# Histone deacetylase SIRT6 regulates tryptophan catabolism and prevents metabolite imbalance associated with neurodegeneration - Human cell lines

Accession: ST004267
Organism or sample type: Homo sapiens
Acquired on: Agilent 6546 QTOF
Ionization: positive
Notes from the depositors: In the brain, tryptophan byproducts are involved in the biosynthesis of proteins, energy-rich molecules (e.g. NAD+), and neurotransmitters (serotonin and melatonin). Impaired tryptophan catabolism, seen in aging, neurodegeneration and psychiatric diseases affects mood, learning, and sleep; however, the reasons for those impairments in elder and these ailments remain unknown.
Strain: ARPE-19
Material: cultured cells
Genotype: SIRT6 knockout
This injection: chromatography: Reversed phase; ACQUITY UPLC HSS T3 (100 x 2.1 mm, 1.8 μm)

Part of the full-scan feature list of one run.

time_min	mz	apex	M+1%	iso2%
14.32	351.261	2.2e4	-	-
14.35	401.286	5.8e4	24	-
14.35	396.331	2.7e4	-	-
14.35	388.211	2.2e4	-	-
14.37	672.408	2.8e4	49	-
14.37	677.364	2.3e4	47	-
14.39	269.208	1.5e5	20	-
14.39	357.260	6.1e4	19	-
14.39	292.284	4.5e4	-	-
14.39	444.307	3.3e4	-	-
14.39	247.226	2.7e4	-	-
14.39	421.232	2.4e4	-	-
14.39	399.250	2.1e4	-	-
14.41	277.179	8.1e4	-	-
14.41	365.135	3.7e4	-	-
14.41	628.383	1.9e4	-	-
14.43	405.260	2.3e4	-	-
14.43	356.279	2.2e4	-	-
14.45	361.234	5.7e4	23	-
14.45	384.310	5.3e4	27	-
14.47	317.208	3.2e4	-	-
14.47	177.134	2.5e4	-	-
14.49	358.200	3.5e4	-	-
14.53	784.509	3.6e4	-	-
14.55	213.148	1.5e5	-	-
14.55	297.145	8.8e4	-	-
14.62	411.092	7.2e4	-	-
14.62	389.111	2.7e4	-	-
14.64	383.203	8.7e4	-	-
14.64	406.279	5.7e4	-	-
14.64	79.989	3.0e4	-	-
14.64	840.572	2.0e4	-	-
14.66	283.224	2.9e4	-	-
14.68	327.250	3.6e4	29	-
14.70	812.539	1.1e5	45	15
14.70	103.955	5.1e4	-	-
14.70	720.551	4.8e4	44	-
14.70	185.114	4.3e4	-	-
14.70	291.229	4.1e4	20	-
14.70	834.520	3.6e4	56	-
14.70	760.582	3.4e4	46	-
14.70	718.536	3.3e4	47	-
14.70	786.525	3.2e4	51	-
14.70	816.645	2.7e4	53	-
14.70	808.504	2.4e4	50	-
14.70	105.953	2.4e4	-	-
14.70	748.582	2.3e4	-	-
14.70	815.698	2.3e4	57	-
14.70	744.552	2.2e4	58	-
14.70	703.573	2.2e4	49	-
14.70	857.511	2.2e4	-	-
14.70	786.598	2.1e4	-	-
14.70	785.515	1.9e4	-	-
14.72	324.216	1.6e5	24	-
14.72	829.481	7.7e4	52	26
14.72	314.304	4.2e4	26	-
14.72	317.114	3.0e4	-	-
14.72	788.540	2.6e4	-	-
14.72	330.072	2.4e4	-	-
14.72	782.491	2.4e4	46	-
14.72	803.466	2.1e4	-	-
14.74	205.085	2.1e4	-	-
14.78	368.424	2.3e4	31	-
14.81	90.976	1.4e5	-	-
14.81	384.310	3.1e4	-	-
14.81	361.234	2.9e4	-	-
14.85	851.463	2.7e4	-	-
14.85	498.398	2.3e4	-	-
14.87	252.232	1.4e5	20	-
14.89	459.328	2.6e4	29	-
14.89	454.372	2.3e4	32	-
14.91	415.302	3.8e4	31	-
14.97	907.348	4.6e4	56	19
14.97	930.423	3.5e4	60	22
15.01	162.907	3.5e4	-	-
15.01	352.245	2.8e4	-	-
15.01	375.321	2.7e4	-	-
15.03	80.948	4.9e4	-	-
15.03	113.107	1.9e4	-	-
15.06	725.507	6.0e4	44	-
15.06	283.224	4.9e4	18	-
15.06	414.182	2.5e4	-	-
15.10	378.263	9.2e4	27	-
15.10	355.187	4.8e4	25	-
15.10	700.555	2.2e4	40	-
15.12	410.347	1.9e4	-	-
15.14	371.276	3.6e4	27	-
15.14	342.299	2.3e4	26	-
15.20	375.321	3.0e4	-	-
15.20	352.245	2.8e4	-	-
15.22	747.489	2.7e4	-	-
15.26	952.576	2.4e4	69	-
15.31	441.187	1.3e5	25	-
15.31	403.232	7.6e4	-	-
15.31	908.550	4.0e4	68	-
15.31	913.504	3.1e4	53	-
15.33	864.523	4.0e4	66	20
15.33	869.479	3.2e4	62	-
15.37	173.078	4.2e4	-	-
15.37	820.497	3.8e4	62	21
15.37	825.452	3.5e4	56	-
15.37	732.545	3.4e4	46	-
15.37	656.529	2.9e4	46	-
15.37	737.500	2.2e4	49	-
15.39	776.471	3.2e4	60	-
15.41	781.426	2.9e4	51	-
15.43	688.519	9.0e4	42	12
15.43	693.474	5.6e4	40	13
15.43	737.400	2.5e4	57	-
15.45	732.445	2.3e4	56	-
15.45	200.201	2.2e4	-	-
15.47	649.448	1.1e5	40	10
15.47	672.524	3.2e4	42	-
15.47	665.422	3.1e4	39	-
15.47	337.142	2.2e4	-	-
15.47	693.374	2.0e4	51	-
15.49	116.107	3.3e4	-	-
15.54	628.498	5.2e4	42	-
15.54	621.396	4.0e4	37	15
15.54	363.250	2.1e4	-	-
15.56	354.276	2.3e4	-	-
15.58	584.472	8.6e4	36	-
15.58	577.370	5.8e4	28	14
15.60	151.096	2.2e4	-	-
15.62	540.446	1.5e5	34	8
15.62	533.344	6.2e4	31	14
15.64	489.318	6.7e4	25	13
15.64	612.503	4.2e4	32	-
15.66	445.291	4.8e4	27	11
15.68	363.310	4.6e4	-	-
15.68	401.265	4.1e4	26	-
15.75	485.111	7.1e4	-	-
15.75	508.187	3.1e4	-	-
15.79	429.260	3.0e4	-	-
15.79	452.336	2.1e4	-	-
15.81	656.224	7.9e4	68	46
15.81	633.149	6.7e4	57	41
15.81	649.122	4.3e4	62	57
15.81	628.193	3.1e4	58	45
15.87	336.310	1.4e5	19	-
15.87	320.315	6.2e4	22	-
15.87	357.239	4.5e4	-	-
15.87	292.284	3.2e4	-	-
15.87	319.283	2.9e4	-	-
15.87	275.257	2.3e4	-	-
15.87	313.213	1.9e4	-	-
15.89	413.286	2.2e4	33	-
15.91	568.477	5.7e4	37	-
15.93	386.341	5.8e4	31	-
15.97	682.361	2.8e4	-	-
15.97	450.320	2.5e4	34	-
15.97	427.244	2.3e4	-	-
15.97	659.285	2.0e4	-	-
16.00	790.586	1.9e4	-	-
16.04	746.561	5.1e4	48	-
16.04	457.312	2.2e4	32	-
16.06	751.516	3.2e4	41	-
16.06	561.484	2.1e4	-	-
16.06	890.776	2.0e4	61	-
16.08	702.534	1.3e5	46	-
16.08	685.434	5.0e4	49	-
16.10	707.490	7.3e4	-	-
16.12	660.514	2.5e4	-	-
16.14	663.463	1.3e5	-	-
16.16	524.451	6.2e4	31	-
16.16	529.406	2.7e4	-	-
16.18	505.348	1.1e5	31	7
16.18	500.393	7.4e4	35	-
16.18	549.374	2.2e4	-	-
16.20	484.399	1.3e5	39	-
16.20	396.346	1.1e5	30	-
16.20	456.367	1.1e5	31	-
16.20	368.315	9.5e4	32	-
16.20	433.270	7.4e4	25	10
16.20	389.244	4.0e4	29	-
16.20	599.491	3.5e4	26	-
16.23	723.464	2.8e4	-	-
16.25	533.391	3.1e4	-	-
16.27	511.438	9.9e4	24	-
16.27	659.512	9.6e4	-	-
16.27	664.467	5.5e4	-	-
16.27	489.365	5.2e4	-	-
16.27	679.437	5.1e4	38	16
16.27	686.539	3.0e4	-	-
16.29	356.284	1.4e5	15	-
16.29	311.255	1.2e5	21	-
16.29	467.412	1.2e5	22	-
16.29	377.325	6.6e4	24	-
16.29	371.255	5.7e4	-	-
16.29	334.331	4.0e4	23	-
16.29	151.096	2.3e4	-	-
16.31	635.411	6.4e4	38	-
16.31	642.513	5.7e4	33	-
16.31	616.488	3.4e4	-	-
16.35	598.487	9.3e4	-	-
16.35	591.385	8.2e4	36	14
16.39	547.359	9.5e4	34	-
16.41	503.333	1.0e5	34	-
16.43	459.307	8.7e4	29	-
16.43	415.281	8.2e4	26	-
16.43	445.339	6.7e4	16	-
16.43	333.299	3.1e4	-	-
16.43	406.388	2.2e4	-	-
16.43	396.357	2.2e4	-	-
16.43	450.414	2.2e4	31	-
16.46	480.424	5.7e4	30	-
16.46	485.380	4.4e4	29	-
16.46	508.455	2.1e4	37	-
16.48	909.712	2.7e4	-	-
16.50	425.286	4.4e4	28	-
16.50	417.296	4.1e4	25	-
16.50	911.727	3.4e4	-	-
16.50	440.375	3.0e4	-	-
16.50	461.322	3.0e4	-	-
16.52	915.760	1.4e5	63	-
16.52	889.744	8.6e4	60	22
16.52	730.243	6.7e4	60	49
16.52	841.687	6.5e4	56	-
16.52	941.775	5.8e4	65	24
16.52	707.167	4.6e4	61	51
16.52	702.211	2.6e4	66	57
16.52	723.141	2.6e4	63	57
16.52	448.362	2.1e4	-	-
16.52	937.743	2.0e4	68	-
16.54	868.706	2.8e4	79	-
16.54	373.270	2.7e4	-	-
16.54	885.710	2.3e4	-	-
16.54	883.691	2.0e4	53	-
16.54	548.466	1.9e4	-	-
16.56	687.566	2.5e4	-	-
16.56	912.731	2.0e4	-	-
16.58	917.766	3.2e4	27	-
16.66	391.283	7.3e4	26	-
16.66	464.372	4.7e4	28	-
16.66	429.239	3.3e4	29	-
16.66	803.541	2.8e4	60	-
16.75	129.987	6.9e4	-	-
16.75	270.278	4.5e4	-	-
16.75	867.702	3.9e4	-	-
16.77	441.354	2.7e4	32	-
16.77	265.962	2.2e4	-	-
16.77	464.429	2.2e4	38	-
16.79	913.742	2.1e4	-	-
16.81	393.296	1.2e5	29	-
16.81	416.372	6.5e4	25	-
16.83	760.577	2.0e4	52	-
16.87	716.550	5.0e4	45	14
16.89	677.479	5.4e4	42	14
16.89	582.205	4.0e4	51	34
16.89	559.130	3.2e4	49	-
16.89	693.453	2.1e4	45	-
16.91	672.524	9.2e4	36	9
16.94	628.498	1.5e5	39	9
16.94	633.453	8.5e4	43	-
16.94	649.427	3.0e4	37	-
16.98	589.427	1.4e5	35	8
16.98	605.401	3.9e4	35	15
17.00	561.375	4.9e4	31	13
17.02	517.349	5.5e4	32	-
17.02	325.270	5.4e4	22	-
17.02	473.323	4.2e4	27	14
17.02	429.296	3.8e4	24	-
17.02	464.429	3.7e4	28	-
17.02	391.341	1.9e4	35	-
17.04	385.270	2.2e4	24	-
17.10	736.541	8.6e4	54	15
17.12	700.555	4.6e4	36	-
17.14	763.515	2.2e4	53	-
17.17	656.529	1.1e5	37	11
17.17	420.403	5.9e4	32	-
17.19	304.299	4.2e4	-	-
17.21	130.159	1.2e5	-	-
17.21	186.221	4.4e4	18	-
17.21	103.131	2.9e4	-	-
17.23	171.185	8.1e4	13	-
17.23	598.487	6.5e4	33	13
17.23	467.412	5.9e4	-	-
17.23	516.424	3.8e4	32	-
17.23	642.513	3.7e4	37	-
17.23	962.832	3.0e4	61	-
17.25	890.777	1.4e5	59	-
17.25	710.642	1.2e5	53	21
17.25	964.851	9.9e4	69	29
17.25	554.461	9.7e4	36	-
17.25	934.803	8.7e4	56	-
17.25	892.791	8.1e4	57	21
17.25	348.346	6.9e4	24	-
17.25	932.788	6.8e4	59	-
17.25	240.180	6.1e4	15	-
17.25	936.817	5.5e4	56	-
17.25	511.438	5.3e4	23	-
17.25	960.818	5.3e4	55	-
17.25	544.455	4.9e4	35	-
17.25	908.787	4.8e4	56	-
17.25	906.772	4.4e4	60	-
17.25	489.356	4.0e4	-	-
17.25	237.053	3.9e4	-	-
17.25	910.802	3.9e4	59	-
17.25	904.760	3.9e4	60	-
17.25	766.689	3.9e4	49	26
17.25	958.803	3.5e4	73	-
17.25	284.206	3.4e4	-	-
17.25	930.773	3.3e4	68	-
17.25	91.123	3.3e4	-	-
17.25	227.024	3.1e4	-	-
17.25	918.808	3.1e4	58	35
17.25	740.674	3.0e4	52	-
17.25	838.745	2.9e4	53	25
17.25	748.582	2.6e4	52	-
17.25	780.669	2.5e4	66	-
17.25	768.668	2.4e4	46	-
17.25	794.684	2.4e4	59	-
17.25	916.791	2.4e4	64	-
17.25	686.539	2.4e4	-	-
17.25	143.154	2.4e4	-	-
17.25	877.759	2.4e4	71	38
17.25	754.653	2.4e4	50	-
17.25	950.800	2.2e4	-	-
17.25	976.814	2.0e4	62	-
17.25	951.823	2.0e4	71	-
17.25	850.745	2.0e4	63	-
17.27	113.071	4.0e4	-	-
17.27	127.099	3.7e4	-	-
17.27	492.403	2.2e4	-	-
17.29	130.097	5.7e4	-	-
17.29	306.169	5.3e4	23	-
17.29	431.383	4.8e4	-	-
17.29	176.139	3.4e4	-	-
17.29	196.154	2.5e4	-	-
17.31	104.107	7.1e4	-	-
17.31	115.123	5.3e4	-	-
17.35	721.505	3.4e4	65	26
17.37	122.096	1.5e5	11	-
17.37	232.896	2.8e4	-	-
17.39	487.359	1.3e5	-	-
17.39	685.433	3.4e4	-	-
17.39	137.070	2.7e4	-	-
17.39	410.855	2.6e4	-	-
17.39	206.893	2.5e4	-	-
17.39	342.867	2.3e4	-	-
17.39	96.921	2.0e4	-	-
17.39	208.890	1.8e4	-	-
17.42	80.948	1.3e5	-	-
17.42	216.922	1.3e5	-	-
17.42	399.307	1.2e5	26	5
17.42	473.343	6.1e4	-	-
17.42	217.104	5.7e4	-	-
17.42	385.291	5.3e4	23	-
17.42	173.078	5.0e4	-	-
17.42	218.919	4.6e4	-	-
17.42	82.945	4.4e4	-	-
17.42	173.201	2.9e4	-	-
17.42	121.974	2.9e4	-	-
17.42	261.130	2.3e4	-	-
17.42	478.842	2.2e4	-	-
17.42	605.420	2.1e4	-	-
17.42	311.255	2.0e4	-	-
17.42	150.932	2.0e4	-	-
17.44	355.281	8.0e4	-	-
17.44	352.896	5.4e4	-	-
17.44	420.884	5.2e4	-	-
17.44	148.935	5.2e4	-	-
17.44	517.369	4.7e4	-	-
17.44	284.909	4.5e4	-	-
17.44	341.265	3.1e4	23	-
17.44	135.002	2.0e4	-	-
17.44	354.894	2.0e4	-	-
17.44	546.829	1.9e4	-	-
17.46	65.012	5.4e4	-	-
17.46	488.871	4.8e4	-	-
17.46	185.114	4.7e4	-	-
17.46	556.858	4.2e4	-	-
17.46	760.820	3.6e4	-	-
17.46	624.846	3.3e4	-	-
17.46	692.833	3.3e4	-	-
17.46	828.807	3.2e4	-	-
17.46	896.794	2.7e4	-	-
17.46	747.489	2.6e4	-	-
17.48	132.003	1.5e5	-	-
17.48	362.925	1.4e5	8	-
17.48	294.938	1.3e5	-	-
17.48	430.913	1.2e5	9	-
17.48	498.900	1.0e5	8	-
17.48	566.887	9.6e4	-	-
17.48	634.874	7.7e4	-	-
17.48	702.862	6.6e4	-	-
17.48	770.849	5.8e4	-	-
17.48	325.270	5.4e4	22	-
17.48	838.836	5.3e4	-	-
17.48	906.823	4.6e4	-	-
17.48	974.810	3.2e4	-	-
17.48	964.781	2.4e4	-	-
17.48	786.822	2.0e4	-	-
17.48	854.809	1.9e4	-	-
17.50	106.950	9.9e4	-	-
17.50	242.925	8.7e4	-	-
17.50	79.989	7.7e4	-	-
17.50	514.874	3.7e4	-	-
17.50	446.886	3.6e4	-	-
17.50	378.899	3.6e4	-	-
